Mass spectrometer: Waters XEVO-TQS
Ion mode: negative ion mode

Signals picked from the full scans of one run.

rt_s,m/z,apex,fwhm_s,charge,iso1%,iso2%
553,164.420,1.5e7,8,-,-,-
553,166.981,1.3e7,12,-,-,-
553,166.597,1.3e7,8,-,-,-
553,167.045,1.3e7,8,-,-,-
553,166.469,1.2e7,6,-,-,-
553,167.173,1.1e7,8,-,-,-
555,264.890,2.6e7,6,-,-,-
555,264.762,2.5e7,8,-,-,-
555,264.826,2.4e7,12,-,-,-
555,264.954,2.1e7,8,-,-,-
555,265.082,2.0e7,10,-,-,-
555,262.777,1.4e7,8,-,-,-
555,166.533,1.2e7,8,-,-,-
559,134.770,4.1e7,10,-,-,-
559,132.849,4.0e7,10,-,-,-
559,132.785,3.9e7,12,-,-,-
559,134.834,3.7e7,10,-,-,-
559,134.706,3.7e7,10,-,-,-
559,134.578,3.7e7,10,-,-,-
559,132.913,3.7e7,10,-,-,-
559,134.642,3.6e7,10,-,-,-
559,135.026,3.5e7,12,-,-,-
559,132.721,3.5e7,12,-,-,-
559,134.962,3.4e7,12,-,-,-
559,132.657,3.4e7,10,-,-,-
559,132.529,3.4e7,10,-,-,-
559,133.041,3.3e7,10,-,-,-
559,132.977,3.3e7,10,-,-,-
559,134.514,3.3e7,10,-,-,-
559,234.795,3.3e7,14,-,-,-
559,234.859,3.2e7,16,-,-,-
559,135.090,3.2e7,12,-,-,-
559,132.593,3.2e7,10,-,-,-
559,234.474,3.2e7,16,-,-,-
559,234.602,3.1e7,14,-,-,-
559,133.105,3.1e7,8,-,-,-
559,234.731,2.9e7,14,-,-,-
559,134.450,2.9e7,10,-,-,-
559,234.538,2.8e7,16,-,-,-
559,234.923,2.7e7,16,-,-,-
559,234.410,2.4e7,16,-,-,-
559,132.465,2.3e7,20,-,-,-
559,135.154,2.3e7,18,-,-,-
559,255.861,2.2e7,18,-,-,-
559,234.282,1.9e7,16,-,-,-
559,134.322,1.8e7,12,-,-,-
559,136.883,1.8e7,10,-,-,-
559,137.011,1.8e7,10,-,-,-
559,136.691,1.6e7,12,-,-,-
559,132.337,1.5e7,12,-,-,-
559,256.053,1.5e7,18,-,-,-
559,253.812,1.5e7,16,-,-,-
559,136.947,1.5e7,12,-,-,-
559,253.620,1.5e7,18,-,-,-
559,136.627,1.5e7,10,-,-,-
559,136.563,1.3e7,14,-,-,-
559,253.492,1.3e7,14,-,-,-
559,254.004,1.3e7,16,-,-,-
559,253.684,1.2e7,18,-,-,-
559,257.462,1.1e7,16,-,-,-
559,234.218,1.1e7,12,-,-,-
559,137.075,1.1e7,20,-,-,-
559,253.428,1.1e7,18,-,-,-
559,137.139,1.1e7,14,-,-,-
559,253.940,1.1e7,14,-,-,-
559,257.398,1.1e7,22,-,-,-
559,133.233,1.0e7,14,-,-,-
559,257.590,1.0e7,18,-,-,-
559,254.068,1.0e7,16,-,-,-
561,174.858,7.7e7,8,-,-,-
561,174.922,7.6e7,8,-,-,-
561,174.794,7.1e7,8,-,-,-
561,175.050,7.0e7,6,-,-,-
561,174.730,6.9e7,8,-,-,-
561,175.114,6.9e7,8,-,-,-
561,174.986,6.8e7,8,-,-,-
561,174.666,6.7e7,8,-,-,-
561,174.602,6.2e7,8,-,-,-
561,175.178,5.7e7,6,-,-,-
561,174.538,5.3e7,8,-,-,-
561,175.242,4.7e7,6,-,-,-
561,174.474,4.6e7,6,-,-,-
561,232.745,4.0e7,14,-,-,-
561,232.617,3.5e7,14,-,-,-
561,232.681,3.5e7,12,-,-,-
561,232.553,3.4e7,12,-,-,-
561,232.874,3.4e7,12,-,-,-
561,232.809,3.3e7,12,-,-,-
561,174.409,3.3e7,8,-,-,-
561,232.938,3.2e7,12,-,-,-
561,233.002,3.2e7,12,-,-,-
561,232.489,3.0e7,12,-,-,-
561,232.425,3.0e7,12,-,-,-
561,234.666,2.9e7,14,-,-,-
561,175.306,2.7e7,6,-,-,-
561,233.066,2.5e7,12,-,-,-
561,232.361,2.4e7,12,-,-,-
561,234.987,2.3e7,16,-,-,-
561,235.051,2.3e7,16,-,-,-
561,230.568,2.3e7,16,-,-,-
561,230.760,2.3e7,16,-,-,-
561,230.632,2.1e7,16,-,-,-
561,232.297,2.1e7,12,-,-,-
561,230.824,2.0e7,16,-,-,-
561,304.845,1.9e7,6,-,-,-
561,230.696,1.9e7,16,-,-,-
561,304.717,1.8e7,6,-,-,-
561,230.504,1.8e7,16,-,-,-
561,230.888,1.7e7,12,-,-,-
561,234.346,1.7e7,16,-,-,-
561,146.809,1.6e7,73,-,-,-
561,230.953,1.6e7,16,-,-,-
561,175.370,1.6e7,8,-,-,-
561,233.130,1.6e7,18,-,-,-
561,304.973,1.6e7,6,-,-,-
561,304.909,1.5e7,6,-,-,-
561,232.233,1.5e7,12,-,-,-
561,235.115,1.5e7,16,-,-,-
561,304.781,1.5e7,6,-,-,-
561,230.440,1.4e7,16,-,-,-
561,304.525,1.4e7,6,-,-,-
561,230.376,1.4e7,16,-,-,-
561,305.101,1.4e7,6,-,-,-
561,304.589,1.4e7,6,-,-,-
561,304.461,1.3e7,6,-,-,-
561,236.716,1.3e7,12,-,-,-
561,146.553,1.3e7,16,-,-,-
561,146.489,1.2e7,6,-,-,-
561,146.617,1.2e7,10,-,-,-
561,146.745,1.2e7,75,-,-,-
561,236.844,1.2e7,12,-,-,-
561,304.653,1.2e7,6,-,-,-
561,230.312,1.2e7,12,-,-,-
561,236.651,1.1e7,12,-,-,-
561,136.435,1.0e7,16,-,-,-
561,236.523,1.0e7,10,-,-,-
563,147.001,1.3e7,14,-,-,-
563,190.675,1.0e7,8,-,-,-
565,231.017,1.5e7,16,-,-,-
565,236.780,1.0e7,12,-,-,-
